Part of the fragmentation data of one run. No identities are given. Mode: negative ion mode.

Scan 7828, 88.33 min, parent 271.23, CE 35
M [4–15 %]:
86.67 177.30 209.37
S [15–50 %]:
225.24 235.30 255.24
Vs [> 50 %]:
227.13 253.25

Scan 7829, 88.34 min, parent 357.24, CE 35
M [4–15 %]:
340.76 343.25
Vs [> 50 %]:
341.41

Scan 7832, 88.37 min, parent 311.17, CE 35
M [4–15 %]:
197.08 243.33 247.18 267.13 295.29
S [15–50 %]:
183.93 249.24 311.20
Vs [> 50 %]:
183.01 293.15

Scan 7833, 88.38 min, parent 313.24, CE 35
M [4–15 %]:
235.31 249.15 277.31 294.30
S [15–50 %]:
185.04 197.18 199.20 213.05 267.35 269.30 297.30
Vs [> 50 %]:
251.30 253.25 295.27

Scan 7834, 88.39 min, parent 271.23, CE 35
M [4–15 %]:
129.91 176.98 235.23 241.54 251.29
S [15–50 %]:
209.29 225.22 255.19
Vs [> 50 %]:
227.10 253.19

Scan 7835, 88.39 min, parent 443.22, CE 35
M [4–15 %]:
325.13 366.99
S [15–50 %]:
151.00 292.97 335.44 337.20 388.39 389.31 407.12 424.46 425.33
Vs [> 50 %]:
353.32 387.44 399.24

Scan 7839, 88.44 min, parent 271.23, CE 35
M [4–15 %]:
131.86 197.31 205.08 209.17 211.27 243.27 251.26 255.28
S [15–50 %]:
225.17 227.12 235.34
Vs [> 50 %]:
253.25

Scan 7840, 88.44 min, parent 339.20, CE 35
M [4–15 %]:
183.99 271.24 339.27
S [15–50 %]:
295.35 323.30
Vs [> 50 %]:
183.11 321.28

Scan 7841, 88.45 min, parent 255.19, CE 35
M [4–15 %]:
195.18 221.22 241.16 243.20
S [15–50 %]:
211.35 213.16
Vs [> 50 %]:
239.22

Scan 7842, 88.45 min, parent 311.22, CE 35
M [4–15 %]:
170.00 196.96 198.02 225.14 239.30 247.20 267.23
S [15–50 %]:
184.09 249.26 293.15 311.19
Vs [> 50 %]:
183.00

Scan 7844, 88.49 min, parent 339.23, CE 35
M [4–15 %]:
184.06 197.05 275.21 295.12 322.25 339.44
S [15–50 %]:
183.04 323.35
Vs [> 50 %]:
321.23

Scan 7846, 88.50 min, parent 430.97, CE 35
M [4–15 %]:
319.40 369.43 387.24 412.34
S [15–50 %]:
269.43 311.40 341.55 363.49 393.12 395.07 415.28
Vs [> 50 %]:
168.99 281.15 413.33

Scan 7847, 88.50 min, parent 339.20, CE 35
M [4–15 %]:
170.05 183.90 197.16 271.26 281.06 295.08 321.96
S [15–50 %]:
323.36
Vs [> 50 %]:
182.97 321.26

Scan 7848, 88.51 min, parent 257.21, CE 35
M [4–15 %]:
185.03 195.20 221.17 228.88 237.27 241.17
S [15–50 %]:
211.25 213.11
Vs [> 50 %]:
239.23

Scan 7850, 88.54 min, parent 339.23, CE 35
M [4–15 %]:
183.98 197.15 271.26 339.43
S [15–50 %]:
183.02 323.33
Vs [> 50 %]:
321.25

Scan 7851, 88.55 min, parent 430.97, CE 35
M [4–15 %]:
234.15 339.37 343.39 355.02 356.56 399.00
S [15–50 %]:
223.15 231.02 395.34
Vs [> 50 %]:
168.96 281.05 387.11 412.46 413.29

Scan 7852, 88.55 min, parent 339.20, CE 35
M [4–15 %]:
184.02 197.12 271.20 295.09
S [15–50 %]:
182.98 323.32
Vs [> 50 %]:
321.38

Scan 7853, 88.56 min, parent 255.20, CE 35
M [4–15 %]:
183.17
Vs [> 50 %]:
211.20 237.23

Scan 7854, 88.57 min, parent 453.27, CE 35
M [4–15 %]:
410.11 435.09 435.97
Vs [> 50 %]:
407.46

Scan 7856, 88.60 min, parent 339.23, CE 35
M [4–15 %]:
169.86 184.01 197.09 295.25 322.14
S [15–50 %]:
182.96 323.21
Vs [> 50 %]:
321.25

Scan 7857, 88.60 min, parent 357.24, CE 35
M [4–15 %]:
215.16 271.12 301.19 313.25 315.40 323.23
S [15–50 %]:
341.37
Vs [> 50 %]:
339.26

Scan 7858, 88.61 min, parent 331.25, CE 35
M [4–15 %]:
192.02 251.36 253.25 269.15 285.06 287.02 295.20 314.16 315.31
Vs [> 50 %]:
313.22

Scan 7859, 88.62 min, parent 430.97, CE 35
M [4–15 %]:
329.10 392.03 397.39
S [15–50 %]:
168.89 257.32 298.01 315.33 339.43 368.88 386.91 412.12 430.97
Vs [> 50 %]:
281.01 413.13

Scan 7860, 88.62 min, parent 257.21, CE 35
M [4–15 %]:
197.22 199.18 213.13 221.23 224.91 241.18
S [15–50 %]:
211.22
Vs [> 50 %]:
239.20

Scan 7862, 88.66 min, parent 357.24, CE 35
M [4–15 %]:
285.19 299.19 313.09
S [15–50 %]:
341.30
Vs [> 50 %]:
339.27

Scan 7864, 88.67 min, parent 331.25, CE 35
M [4–15 %]:
214.95 251.17 253.28 269.39 287.21 315.46
Vs [> 50 %]:
313.26

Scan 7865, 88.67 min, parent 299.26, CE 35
M [4–15 %]:
199.04 227.07 239.22 255.44 263.84 267.17 282.12 299.25
S [15–50 %]:
237.21 253.21 254.68 262.96 283.11
Vs [> 50 %]:
281.29

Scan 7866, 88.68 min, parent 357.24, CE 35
M [4–15 %]:
343.32
Vs [> 50 %]:
341.30

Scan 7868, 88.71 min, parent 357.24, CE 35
M [4–15 %]:
285.31 299.41 315.35 323.24 341.38
Vs [> 50 %]:
339.28

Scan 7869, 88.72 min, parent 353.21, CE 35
M [4–15 %]:
259.19 309.24 337.27
Vs [> 50 %]:
335.30

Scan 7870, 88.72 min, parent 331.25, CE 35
M [4–15 %]:
251.24 259.09 269.33 273.13 294.96 315.26
S [15–50 %]:
285.11
Vs [> 50 %]:
313.32

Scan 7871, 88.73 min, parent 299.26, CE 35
M [4–15 %]:
203.98 227.14 257.03 263.89
S [15–50 %]:
140.69 227.78 239.91 253.61 281.94
Vs [> 50 %]:
255.39 281.11 283.03

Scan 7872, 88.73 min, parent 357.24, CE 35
M [4–15 %]:
343.39
Vs [> 50 %]:
341.32

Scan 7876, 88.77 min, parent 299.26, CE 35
M [4–15 %]:
211.15 239.26 254.20 257.13 261.99 263.82 267.20 282.38 284.12
S [15–50 %]:
253.13 255.25 263.21 283.09
Vs [> 50 %]:
281.20

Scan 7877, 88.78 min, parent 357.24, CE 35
M [4–15 %]:
343.32
Vs [> 50 %]:
341.27

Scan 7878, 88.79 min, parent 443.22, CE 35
S [15–50 %]:
293.06 335.41 353.27 355.23 371.30 373.28 375.14 380.90 388.50 389.50 407.16 424.41
Vs [> 50 %]:
387.48 425.24

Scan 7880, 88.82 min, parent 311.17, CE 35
M [4–15 %]:
114.84 197.01 198.16 212.10 239.19 247.54
S [15–50 %]:
183.98 249.35 267.21 311.18
Vs [> 50 %]:
182.97 293.17

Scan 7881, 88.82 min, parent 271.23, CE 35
M [4–15 %]:
151.22 177.25 197.10 198.52 209.28 214.84 227.99 235.33 251.26
S [15–50 %]:
227.14 255.23
Vs [> 50 %]:
225.27 253.19

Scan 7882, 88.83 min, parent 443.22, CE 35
M [4–15 %]:
342.89 369.55 371.28 374.17 384.37 397.33
S [15–50 %]:
293.06 353.31 357.23 388.40 389.43 399.42
Vs [> 50 %]:
387.32 425.16

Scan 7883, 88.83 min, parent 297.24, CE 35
M [4–15 %]:
184.02 197.09 198.08 225.32 227.14 251.18 254.38 255.23 281.18 297.37
S [15–50 %]:
261.92
Vs [> 50 %]:
183.02 253.33 279.18

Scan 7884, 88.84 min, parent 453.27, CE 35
M [4–15 %]:
435.18
Vs [> 50 %]:
407.39

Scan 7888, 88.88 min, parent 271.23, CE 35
M [4–15 %]:
141.00 205.06 228.98 251.34 255.25
S [15–50 %]:
227.21 235.13
Vs [> 50 %]:
225.25 253.18

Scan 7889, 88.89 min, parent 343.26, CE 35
M [4–15 %]:
299.06 327.37
Vs [> 50 %]:
325.27

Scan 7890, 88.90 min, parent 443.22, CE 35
S [15–50 %]:
273.05 293.17 295.14 355.41 388.38 397.03 397.89 425.87 427.91 443.14
Vs [> 50 %]:
353.32 387.35 389.28 425.04

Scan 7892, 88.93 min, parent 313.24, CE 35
M [4–15 %]:
184.26 197.21 199.03 213.09 241.58 255.34 267.26 293.30
S [15–50 %]:
185.13 251.31 253.36 269.32 297.12
Vs [> 50 %]:
295.16

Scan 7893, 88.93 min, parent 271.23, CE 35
M [4–15 %]:
209.23 210.75 213.03 255.12
S [15–50 %]:
225.14 227.08 235.34
Vs [> 50 %]:
253.28

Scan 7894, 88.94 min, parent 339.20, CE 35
M [4–15 %]:
183.87 197.08 225.39 295.19
S [15–50 %]:
323.36
Vs [> 50 %]:
183.01 321.23

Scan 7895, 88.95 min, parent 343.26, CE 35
M [4–15 %]:
283.16 299.15 327.24
Vs [> 50 %]:
325.19

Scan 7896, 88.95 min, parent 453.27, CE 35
M [4–15 %]:
409.27 435.09
Vs [> 50 %]:
407.33

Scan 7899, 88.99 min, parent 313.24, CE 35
M [4–15 %]:
184.37 185.10 197.22 213.33 241.26 267.11 277.16 285.19 290.07 297.19
S [15–50 %]:
253.18 269.27
Vs [> 50 %]:
251.38 295.24

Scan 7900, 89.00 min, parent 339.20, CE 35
M [4–15 %]:
169.89 184.01 239.07 271.36 275.32 295.18
S [15–50 %]:
323.33
Vs [> 50 %]:
183.03 321.22

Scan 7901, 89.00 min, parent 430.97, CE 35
M [4–15 %]:
414.11
S [15–50 %]:
218.89 248.57 281.02 339.36 341.34 344.45 354.25 385.25 387.18 410.88 412.41
Vs [> 50 %]:
168.91 413.29

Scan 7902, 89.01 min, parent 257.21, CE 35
M [4–15 %]:
92.83 195.03 212.51 213.20 237.30 240.07 241.02
S [15–50 %]:
211.29
Vs [> 50 %]:
239.05

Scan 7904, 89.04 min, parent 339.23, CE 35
M [4–15 %]:
170.06 197.08 295.19 339.44
S [15–50 %]:
323.31
Vs [> 50 %]:
182.91 321.28

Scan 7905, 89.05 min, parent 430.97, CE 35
S [15–50 %]:
240.15 339.04 341.63 353.31 385.57 386.27 387.15 388.62 395.19 399.50
Vs [> 50 %]:
169.03 280.94 412.17 412.99

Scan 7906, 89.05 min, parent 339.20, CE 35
M [4–15 %]:
197.14 253.12 271.35 295.26 311.37
S [15–50 %]:
183.06 323.25
Vs [> 50 %]:
321.24

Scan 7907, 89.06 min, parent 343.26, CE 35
M [4–15 %]:
263.22 299.04 326.18 327.29
Vs [> 50 %]:
325.34

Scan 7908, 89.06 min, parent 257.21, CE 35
M [4–15 %]:
74.68 195.29 197.11 213.15 221.18 222.01
S [15–50 %]:
211.20 241.23
Vs [> 50 %]:
239.07

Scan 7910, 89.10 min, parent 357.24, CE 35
M [4–15 %]:
187.16 243.27 285.26 323.29 340.35
S [15–50 %]:
341.33
Vs [> 50 %]:
339.25

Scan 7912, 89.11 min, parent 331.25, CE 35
M [4–15 %]:
253.30 268.29 269.20 287.23 295.16 297.24
S [15–50 %]:
251.32
Vs [> 50 %]:
313.25

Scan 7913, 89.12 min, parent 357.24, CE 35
M [4–15 %]:
343.23
Vs [> 50 %]:
341.37

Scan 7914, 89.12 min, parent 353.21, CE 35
M [4–15 %]:
259.28 336.49
S [15–50 %]:
337.30
Vs [> 50 %]:
335.29

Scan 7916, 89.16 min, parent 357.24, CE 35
M [4–15 %]:
271.14 299.21 315.46 323.25
S [15–50 %]:
341.30
Vs [> 50 %]:
339.27

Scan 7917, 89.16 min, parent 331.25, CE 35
M [4–15 %]:
226.95 234.98 251.32 253.37 254.53 269.11 285.16 287.37 295.29
Vs [> 50 %]:
313.26

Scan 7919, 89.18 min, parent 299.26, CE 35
M [4–15 %]:
171.16 183.23 225.33 261.87 267.07 279.03 280.27 283.11
S [15–50 %]:
196.50 237.28 253.35 255.25 263.49
Vs [> 50 %]:
281.25

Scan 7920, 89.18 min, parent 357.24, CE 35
Vs [> 50 %]:
341.26

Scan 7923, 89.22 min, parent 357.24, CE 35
M [4–15 %]:
243.15 257.17 283.29 323.31
S [15–50 %]:
341.26
Vs [> 50 %]:
339.32

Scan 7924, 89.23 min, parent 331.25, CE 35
M [4–15 %]:
234.86 251.28 257.51 287.12 295.31 303.42
S [15–50 %]:
269.21
Vs [> 50 %]:
313.24

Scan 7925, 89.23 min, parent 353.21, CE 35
M [4–15 %]:
259.18 336.45 337.29 338.38
Vs [> 50 %]:
335.25

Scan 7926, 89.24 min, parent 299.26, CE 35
M [4–15 %]:
254.16 256.09 257.15 261.98 263.22 263.94 266.97 268.23 282.10 283.12
S [15–50 %]:
237.19 253.25 255.19
Vs [> 50 %]:
281.18

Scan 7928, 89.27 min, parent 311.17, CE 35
M [4–15 %]:
197.05 198.11 211.10 240.04 247.26 267.24 295.25
S [15–50 %]:
183.99 249.19 293.13 311.24
Vs [> 50 %]:
182.98

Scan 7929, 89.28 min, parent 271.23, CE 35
M [4–15 %]:
209.03 228.07 229.96 239.16 241.16 243.01 251.29 254.97 257.07
S [15–50 %]:
225.35 227.13 235.16
Vs [> 50 %]:
253.20

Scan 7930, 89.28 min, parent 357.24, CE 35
M [4–15 %]:
343.29
Vs [> 50 %]:
341.31

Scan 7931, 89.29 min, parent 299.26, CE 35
M [4–15 %]:
171.25 185.08 241.14 254.28 256.95 283.16
S [15–50 %]:
237.23 239.21 263.19 263.96 280.70
Vs [> 50 %]:
253.25 255.28 281.32

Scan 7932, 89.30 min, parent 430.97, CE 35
M [4–15 %]:
339.01 340.32 341.23 377.41 385.88 387.84 398.78 406.17
S [15–50 %]:
169.04 263.48 280.98 386.99 412.26
Vs [> 50 %]:
413.28

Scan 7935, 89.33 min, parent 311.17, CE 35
M [4–15 %]:
183.92 197.04 198.06 267.22
S [15–50 %]:
249.33 293.14 311.28
Vs [> 50 %]:
182.96

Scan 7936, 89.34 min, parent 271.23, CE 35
M [4–15 %]:
209.12 211.09 212.70 228.98 243.25 251.06 255.26
S [15–50 %]:
225.32 227.30 235.30
Vs [> 50 %]:
253.20

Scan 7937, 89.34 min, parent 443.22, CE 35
M [4–15 %]:
294.16 339.46 370.44 371.23 422.42
S [15–50 %]:
242.95 353.27 389.38 397.21 400.26 406.98
Vs [> 50 %]:
293.12 387.49 425.13

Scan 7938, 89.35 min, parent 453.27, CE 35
M [4–15 %]:
435.14
Vs [> 50 %]:
407.42

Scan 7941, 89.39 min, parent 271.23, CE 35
M [4–15 %]:
203.03 209.14 251.21 255.23
S [15–50 %]:
196.96 225.09 227.10 235.36
Vs [> 50 %]:
253.18

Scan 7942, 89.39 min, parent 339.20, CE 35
M [4–15 %]:
169.11 169.88 183.99 197.17 271.33 295.40 311.33
Vs [> 50 %]:
183.04 321.29 323.30

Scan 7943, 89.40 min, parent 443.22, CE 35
S [15–50 %]:
189.14 252.95 259.45 294.06 324.03 335.43 337.51 397.09 399.42 407.15
Vs [> 50 %]:
353.20 387.35 389.19 425.19

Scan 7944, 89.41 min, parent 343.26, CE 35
M [4–15 %]:
299.19 301.44 311.36 327.23
Vs [> 50 %]:
325.25

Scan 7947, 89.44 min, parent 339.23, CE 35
M [4–15 %]:
271.29 275.33 311.35 322.27 339.14
S [15–50 %]:
182.97 183.99 323.23
Vs [> 50 %]:
321.25

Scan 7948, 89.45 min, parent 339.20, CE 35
M [4–15 %]:
170.14 183.97 271.26 295.16 303.11 339.24
S [15–50 %]:
183.03 323.37
Vs [> 50 %]:
321.27

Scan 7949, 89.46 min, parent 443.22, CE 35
S [15–50 %]:
258.89 293.01 337.17 339.46 345.43 355.44 383.03 388.48 389.55 397.43 399.09
Vs [> 50 %]:
353.38 387.33 424.84

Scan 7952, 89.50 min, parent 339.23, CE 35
M [4–15 %]:
184.07 197.16 277.34 295.23 339.38
S [15–50 %]:
323.29
Vs [> 50 %]:
183.03 321.26

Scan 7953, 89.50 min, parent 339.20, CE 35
M [4–15 %]:
196.98 271.28 339.41
S [15–50 %]:
183.00 323.29
Vs [> 50 %]:
321.22

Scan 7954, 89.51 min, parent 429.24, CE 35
M [4–15 %]:
394.31 414.65
S [15–50 %]:
143.96 325.15 342.99 357.29 375.44 391.61 393.31
Vs [> 50 %]:
339.50 341.27 385.92 410.59 411.34

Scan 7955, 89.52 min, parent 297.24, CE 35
M [4–15 %]:
183.91 197.19 212.17 225.23 235.17 237.39 250.82 261.76 269.23 278.72 281.18
S [15–50 %]:
183.08 279.32
Vs [> 50 %]:
253.29

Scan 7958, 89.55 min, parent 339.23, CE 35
M [4–15 %]:
170.03 197.09 198.08 271.29 275.21 295.16 339.45
S [15–50 %]:
323.35
Vs [> 50 %]:
183.06 321.35

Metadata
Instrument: LTQ-FT (Thermo Fisher Scientific)
Sample: blank or medium control
Project: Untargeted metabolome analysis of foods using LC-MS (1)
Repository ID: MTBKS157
